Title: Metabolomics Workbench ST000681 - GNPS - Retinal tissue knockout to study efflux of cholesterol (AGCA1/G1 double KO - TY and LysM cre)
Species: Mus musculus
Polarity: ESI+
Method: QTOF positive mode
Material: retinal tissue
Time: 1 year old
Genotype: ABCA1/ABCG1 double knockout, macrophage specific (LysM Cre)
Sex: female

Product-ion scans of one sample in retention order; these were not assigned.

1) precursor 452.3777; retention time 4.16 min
59.064 ... 0.02; 133.084 ... 0.04; 149.023 ... 0.27; 167.037 ... 0.04; 174.149 ... 0.05; 195.121 ... 0.03; 239.148 ... 0.09; 241.177 ... 0.06; 259.190 ... 0.28; 293.175 ... 0.07; 301.139 ... 0.27; 369.260 ... 0.05; 369.341 ... 0.04; 371.316 ... 1.00; 377.335 ... 0.04; 388.259 ... 0.03; 388.351 ... 0.05; 394.299 ... 0.46; 394.351 ... 0.05; 419.208 ... 0.06; 419.316 ... 0.15; 419.345 ... 0.03; 419.375 ... 0.03

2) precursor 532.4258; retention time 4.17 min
59.063 ... 0.08; 119.082 ... 0.05; 133.064 ... 0.06; 149.020 ... 0.06; 174.149 ... 0.09; 259.153 ... 0.08; 259.171 ... 0.04; 259.195 ... 0.20; 293.171 ... 0.05; 301.140 ... 0.18; 327.272 ... 0.05; 369.272 ... 0.19; 371.222 ... 0.05; 371.316 ... 1.00; 377.315 ... 0.07; 387.288 ... 0.07; 388.208 ... 0.05; 388.336 ... 0.13; 391.357 ... 0.17; 394.305 ... 0.32; 394.333 ... 0.08; 419.324 ... 0.29; 435.363 ... 0.08; 441.395 ... 0.17; 452.371 ... 0.77; 452.419 ... 0.07; 458.292 ... 0.06; 458.342 ... 0.04; 458.362 ... 0.06; 458.398 ... 0.09; 458.414 ... 0.06; 458.427 ... 0.16; 497.376 ... 0.19; 497.412 ... 0.06; 515.403 ... 0.05; 532.423 ... 0.10

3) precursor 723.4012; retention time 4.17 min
59.063 ... 0.66; 119.082 ... 0.10; 133.066 ... 0.09; 133.093 ... 0.08; 259.197 ... 0.18; 291.224 ... 0.08; 301.134 ... 0.23; 313.277 ... 0.11; 337.309 ... 0.09; 369.265 ... 0.22; 371.317 ... 1.00; 394.306 ... 0.58; 419.274 ... 0.08; 419.314 ... 0.18; 431.228 ... 0.12; 441.393 ... 0.24; 452.224 ... 0.10; 452.315 ... 0.08; 452.370 ... 0.93; 452.398 ... 0.13; 458.384 ... 0.08; 458.415 ... 0.25; 497.359 ... 0.08; 497.389 ... 0.36; 532.357 ... 0.34; 532.381 ... 0.10; 532.418 ... 0.38; 539.287 ... 0.09; 565.297 ... 0.25; 699.377 ... 0.62; 699.420 ... 0.15; 716.399 ... 0.60; 716.448 ... 0.14; 716.500 ... 0.38; 716.542 ... 0.13; 716.572 ... 0.56

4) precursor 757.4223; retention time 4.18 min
163.112 ... 0.04; 219.175 ... 1.00; 672.402 ... 0.03; 723.398 ... 0.03; 728.457 ... 0.14; 745.492 ... 0.82; 757.421 ... 0.03

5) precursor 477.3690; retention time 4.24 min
156.139 ... 0.03; 174.149 ... 0.11; 297.280 ... 0.14; 430.241 ... 0.03; 430.389 ... 1.00; 477.373 ... 0.03

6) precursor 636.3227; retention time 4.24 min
297.279 ... 0.06; 430.244 ... 0.02; 430.390 ... 0.63; 477.387 ... 0.06; 533.217 ... 0.02; 563.225 ... 0.04; 589.284 ... 0.09; 619.294 ... 1.00; 636.327 ... 0.09

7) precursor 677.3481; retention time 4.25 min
59.063 ... 0.04; 430.391 ... 0.20; 477.376 ... 0.02; 563.235 ... 0.03; 589.282 ... 0.10; 619.291 ... 1.00; 636.320 ... 0.09; 636.448 ... 0.11; 677.343 ... 0.26

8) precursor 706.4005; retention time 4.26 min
88.113 ... 0.05; 301.141 ... 0.02; 413.261 ... 0.04; 428.290 ... 0.03; 430.388 ... 0.20; 477.364 ... 0.03; 563.232 ... 0.05; 579.532 ... 0.04; 589.285 ... 0.13; 619.293 ... 1.00; 636.313 ... 0.04; 636.336 ... 0.05; 636.441 ... 0.13; 677.345 ... 0.80; 677.450 ... 0.17; 677.501 ... 0.41; 677.556 ... 0.02; 677.586 ... 0.10; 706.392 ... 0.26

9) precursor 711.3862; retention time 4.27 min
59.063 ... 0.10; 301.144 ... 0.01; 316.178 ... 0.01; 321.238 ... 0.01; 413.269 ... 0.04; 428.306 ... 0.01; 430.392 ... 0.06; 447.189 ... 0.02; 563.225 ... 0.01; 579.537 ... 0.03; 589.260 ... 0.01; 589.285 ... 0.02; 619.299 ... 0.39; 636.315 ... 0.05; 636.346 ... 0.01; 636.439 ... 0.05; 636.472 ... 0.02; 653.317 ... 0.01; 653.339 ... 0.02; 677.344 ... 0.33; 677.495 ... 0.25; 677.595 ... 0.01; 677.619 ... 0.02; 694.523 ... 0.02; 706.276 ... 0.01; 706.303 ... 0.01; 706.346 ... 0.01; 706.400 ... 0.22; 706.448 ... 0.03; 706.485 ... 0.08; 706.524 ... 0.10; 706.577 ... 0.01; 706.622 ... 0.01; 711.393 ... 1.00

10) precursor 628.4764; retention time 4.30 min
119.087 ... 0.06; 133.088 ... 0.02; 135.080 ... 0.04; 177.090 ... 0.17; 281.138 ... 0.02; 300.171 ... 0.02; 309.224 ... 0.07; 311.295 ... 0.03; 315.296 ... 0.02; 325.311 ... 0.07; 326.343 ... 0.52; 331.300 ... 0.02; 333.308 ... 0.03; 350.341 ... 0.07; 351.321 ... 0.03; 355.218 ... 0.02; 369.339 ... 0.02; 383.352 ... 0.13; 400.158 ... 0.02; 400.215 ... 0.02; 400.250 ... 0.09; 400.276 ... 0.03; 400.314 ... 0.02; 400.380 ... 0.78; 413.262 ... 0.02; 414.277 ... 0.02; 415.217 ... 0.03; 415.246 ... 0.02; 439.331 ... 0.02; 453.359 ... 0.07; 481.393 ... 0.02; 485.348 ... 0.05; 575.516 ... 0.02; 611.433 ... 0.31; 611.488 ... 0.04; 628.485 ... 1.00

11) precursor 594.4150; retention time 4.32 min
59.064 ... 0.02; 119.086 ... 1.00; 133.065 ... 0.04; 133.069 ... 0.02; 135.083 ... 0.03; 143.105 ... 0.03; 157.132 ... 0.02; 289.230 ... 0.03; 307.225 ... 0.06; 316.192 ... 0.03; 404.296 ... 0.04; 439.285 ... 0.03; 443.314 ... 0.14; 457.291 ... 0.03; 476.245 ... 0.02; 505.058 ... 0.05; 577.386 ... 0.95

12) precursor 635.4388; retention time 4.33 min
59.064 ... 0.11; 119.085 ... 0.02; 301.146 ... 0.02; 307.230 ... 0.02; 439.289 ... 0.03; 443.315 ... 0.06; 457.288 ... 0.05; 475.031 ... 0.02; 476.221 ... 0.03; 505.079 ... 0.02; 577.390 ... 0.77; 594.286 ... 0.03; 594.362 ... 0.04; 594.449 ... 1.00; 594.558 ... 0.02; 604.345 ... 0.02; 635.441 ... 0.95

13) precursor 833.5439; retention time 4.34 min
163.112 ... 0.04; 219.174 ... 0.19; 362.169 ... 0.03; 380.185 ... 0.02; 413.271 ... 0.02; 442.301 ... 0.02; 443.311 ... 0.02; 468.216 ... 0.02; 486.219 ... 0.01; 524.275 ... 0.04; 542.286 ... 0.04; 577.391 ... 0.17; 594.279 ... 0.02; 594.453 ... 0.25; 618.423 ... 0.02; 630.310 ... 0.01; 630.335 ... 0.01; 635.326 ... 0.02; 635.443 ... 0.57; 635.519 ... 0.05; 648.322 ... 0.02; 686.372 ... 0.05; 686.399 ... 0.02; 704.386 ... 0.12; 742.441 ... 0.02; 760.453 ... 0.07; 770.529 ... 0.02; 798.533 ... 0.02; 833.545 ... 1.00

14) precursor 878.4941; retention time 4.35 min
184.074 ... 0.02; 219.175 ... 0.05; 524.275 ... 0.03; 542.286 ... 0.03; 577.391 ... 0.03; 594.462 ... 0.03; 635.441 ... 0.12; 686.382 ... 0.03; 693.483 ... 0.77; 704.391 ... 0.07; 760.459 ... 0.03; 833.542 ... 0.49; 833.630 ... 0.03; 878.489 ... 1.00

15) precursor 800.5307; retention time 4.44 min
59.063 ... 0.04; 149.023 ... 0.07; 150.028 ... 0.02; 167.035 ... 0.03; 175.132 ... 0.01; 184.074 ... 0.03; 219.179 ... 0.01; 233.178 ... 0.01; 279.164 ... 0.02; 280.162 ... 0.02; 309.282 ... 0.01; 391.286 ... 0.13; 391.330 ... 0.01; 392.288 ... 0.22; 393.291 ... 0.12; 414.277 ... 0.01; 419.348 ... 0.02; 430.247 ... 0.01; 433.391 ... 0.01; 447.425 ... 0.01; 451.380 ... 0.03; 451.415 ... 0.01; 465.287 ... 0.01; 465.412 ... 0.02; 465.442 ... 0.02; 483.356 ... 0.14; 483.405 ... 0.01; 483.426 ... 0.01; 500.240 ... 0.01; 500.317 ... 0.03; 500.380 ... 0.31; 500.441 ... 0.06; 615.503 ... 0.01; 782.570 ... 0.05; 783.338 ... 0.01; 800.534 ... 1.00

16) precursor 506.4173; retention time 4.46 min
88.114 ... 0.03; 351.228 ... 0.02; 360.211 ... 0.03; 360.323 ... 1.00; 379.237 ... 0.02; 396.260 ... 0.17; 396.300 ... 0.05; 396.345 ... 0.03; 396.394 ... 0.25

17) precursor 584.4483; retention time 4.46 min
163.075 ... 0.02; 177.092 ... 0.19; 301.145 ... 0.03; 343.144 ... 0.02; 360.200 ... 0.05; 360.324 ... 1.00; 371.215 ... 0.03; 377.186 ... 0.02; 396.262 ... 0.19; 396.302 ... 0.04; 396.398 ... 0.19; 506.345 ... 0.03; 506.387 ... 0.05; 506.418 ... 0.11; 506.442 ... 0.03; 567.460 ... 0.06

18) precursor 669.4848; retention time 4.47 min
59.064 ... 0.11; 177.091 ... 0.20; 177.110 ... 0.03; 283.188 ... 0.03; 315.181 ... 0.04; 360.323 ... 1.00; 371.215 ... 0.05; 379.358 ... 0.05; 396.250 ... 0.10; 396.276 ... 0.06; 396.374 ... 0.06; 396.396 ... 0.16; 413.272 ... 0.03; 441.314 ... 0.05; 489.257 ... 0.04; 506.313 ... 0.06; 506.381 ... 0.05; 506.409 ... 0.08; 506.451 ... 0.11; 566.388 ... 0.02; 566.452 ... 0.03; 567.455 ... 0.07; 567.487 ... 0.02; 584.294 ... 0.02; 584.349 ... 0.12; 584.370 ... 0.03; 584.390 ... 0.02; 584.456 ... 0.98; 584.525 ... 0.06; 584.548 ... 0.02; 669.481 ... 0.60

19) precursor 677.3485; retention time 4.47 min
59.062 ... 0.09; 177.091 ... 0.10; 301.145 ... 0.08; 322.315 ... 0.08; 338.341 ... 0.12; 339.349 ... 0.25; 340.346 ... 0.21; 360.328 ... 0.82; 396.261 ... 0.13; 396.333 ... 0.07; 396.396 ... 0.21; 433.159 ... 0.05; 441.310 ... 0.13; 506.341 ... 0.06; 506.402 ... 0.06; 506.432 ... 0.16; 506.471 ... 0.05; 567.428 ... 0.05; 567.453 ... 0.05; 584.305 ... 0.18; 584.379 ... 0.10; 584.428 ... 0.12; 584.468 ... 0.47; 584.508 ... 0.17; 642.663 ... 0.05; 646.320 ... 0.09; 646.348 ... 0.05; 660.411 ... 0.06; 669.303 ... 0.07; 669.367 ... 0.07; 669.397 ... 0.16; 669.487 ... 1.00; 669.537 ... 0.14; 669.570 ... 0.31; 669.593 ... 0.14; 675.160 ... 0.07

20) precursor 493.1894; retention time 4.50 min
102.129 ... 0.04; 131.087 ... 0.03; 141.071 ... 0.02; 143.085 ... 0.01; 147.019 ... 0.03; 147.116 ... 0.04; 159.021 ... 0.01; 159.079 ... 0.08; 223.051 ... 0.28; 241.064 ... 0.10; 279.111 ... 0.02; 287.023 ... 0.03; 303.303 ... 0.06; 305.032 ... 0.03; 321.316 ... 0.06; 335.180 ... 0.03; 338.255 ... 0.02; 338.341 ... 0.69; 355.142 ... 0.01; 355.291 ... 0.01; 364.175 ... 0.02; 385.283 ... 0.05; 385.345 ... 0.03; 424.289 ... 0.05; 424.356 ... 0.05; 424.406 ... 0.01; 437.127 ... 0.02; 476.307 ... 0.02; 493.190 ... 1.00

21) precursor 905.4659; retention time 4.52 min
184.072 ... 0.04; 503.182 ... 0.17; 621.307 ... 0.05; 627.295 ... 0.06; 679.358 ... 1.00; 679.513 ... 0.02; 711.389 ... 0.44; 711.514 ... 0.03; 774.520 ... 0.26; 774.597 ... 0.04; 905.463 ... 0.36

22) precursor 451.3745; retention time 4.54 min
59.063 ... 0.04; 229.005 ... 0.03; 232.999 ... 0.02; 247.016 ... 0.02; 267.270 ... 0.01; 279.112 ... 0.02; 335.183 ... 0.02; 361.095 ... 0.05; 393.372 ... 0.16; 411.383 ... 0.24; 417.156 ... 0.64; 427.253 ... 0.16; 429.245 ... 0.13; 429.317 ... 0.02; 429.384 ... 0.03; 434.181 ... 0.02; 451.376 ... 1.00

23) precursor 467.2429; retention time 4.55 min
335.181 ... 0.02; 361.099 ... 0.02; 393.372 ... 0.07; 411.384 ... 0.15; 417.159 ... 0.38; 427.255 ... 0.08; 429.245 ... 0.08; 451.376 ... 1.00; 467.243 ... 0.45

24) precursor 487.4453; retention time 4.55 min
59.063 ... 0.03; 147.021 ... 0.12; 147.117 ... 0.09; 159.020 ... 0.03; 165.031 ... 0.12; 210.992 ... 0.03; 229.003 ... 0.07; 249.067 ... 0.02; 305.033 ... 0.07; 305.131 ... 0.03; 361.094 ... 0.16; 361.194 ... 0.07; 417.160 ... 1.00; 417.258 ... 0.04; 473.221 ... 0.33; 473.322 ... 0.05

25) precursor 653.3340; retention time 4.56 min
119.085 ... 0.03; 337.188 ... 0.02; 361.097 ... 0.03; 361.190 ... 0.02; 386.300 ... 0.04; 417.160 ... 0.26; 473.223 ... 0.09; 506.352 ... 0.03; 605.315 ... 0.85; 605.428 ... 0.02; 626.415 ... 0.41; 643.289 ... 1.00; 643.446 ... 0.23; 653.339 ... 0.09

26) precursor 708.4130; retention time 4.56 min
88.113 ... 0.16; 184.073 ... 0.01; 361.096 ... 0.01; 399.155 ... 0.01; 417.161 ... 0.06; 447.177 ... 0.01; 473.217 ... 0.02; 487.440 ... 0.01; 506.358 ... 0.01; 605.313 ... 0.26; 625.419 ... 0.01; 626.415 ... 0.11; 643.294 ... 0.23; 643.443 ... 0.05; 653.342 ... 0.05; 653.408 ... 0.01; 653.525 ... 0.02; 653.588 ... 0.04; 661.304 ... 0.01; 708.414 ... 1.00

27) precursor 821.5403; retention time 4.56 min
417.161 ... 0.03; 568.333 ... 0.02; 605.316 ... 0.14; 626.412 ... 0.07; 643.294 ... 0.16; 643.440 ... 0.03; 708.416 ... 1.00; 708.496 ... 0.12; 786.509 ... 0.04; 821.532 ... 0.10

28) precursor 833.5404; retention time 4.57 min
219.175 ... 0.05; 350.174 ... 0.05; 417.163 ... 0.05; 568.338 ... 0.04; 592.267 ... 0.06; 605.321 ... 0.12; 626.417 ... 0.06; 643.292 ... 0.18; 648.320 ... 0.03; 653.342 ... 0.03; 653.580 ... 0.03; 708.414 ... 1.00; 708.496 ... 0.15; 786.500 ... 0.09; 821.507 ... 0.17; 821.566 ... 0.03; 833.537 ... 0.41

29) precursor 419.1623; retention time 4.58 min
57.073 ... 0.12; 71.088 ... 0.31; 85.104 ... 0.15; 127.149 ... 0.08; 149.023 ... 1.00; 167.033 ... 0.07; 271.204 ... 0.02; 275.165 ... 0.13; 279.111 ... 0.03; 293.173 ... 0.14; 335.130 ... 0.13; 335.176 ... 0.09; 335.278 ... 0.03; 337.182 ... 0.03; 363.110 ... 0.02; 419.165 ... 0.26

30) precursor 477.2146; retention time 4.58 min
59.063 ... 0.02; 215.144 ... 0.05; 223.051 ... 0.06; 229.003 ... 0.02; 271.208 ... 0.07; 279.116 ... 0.11; 305.034 ... 0.06; 335.179 ... 0.21; 361.097 ... 0.15; 417.160 ... 1.00; 418.163 ... 0.03; 419.164 ... 0.12; 419.323 ... 0.04; 475.230 ... 0.04
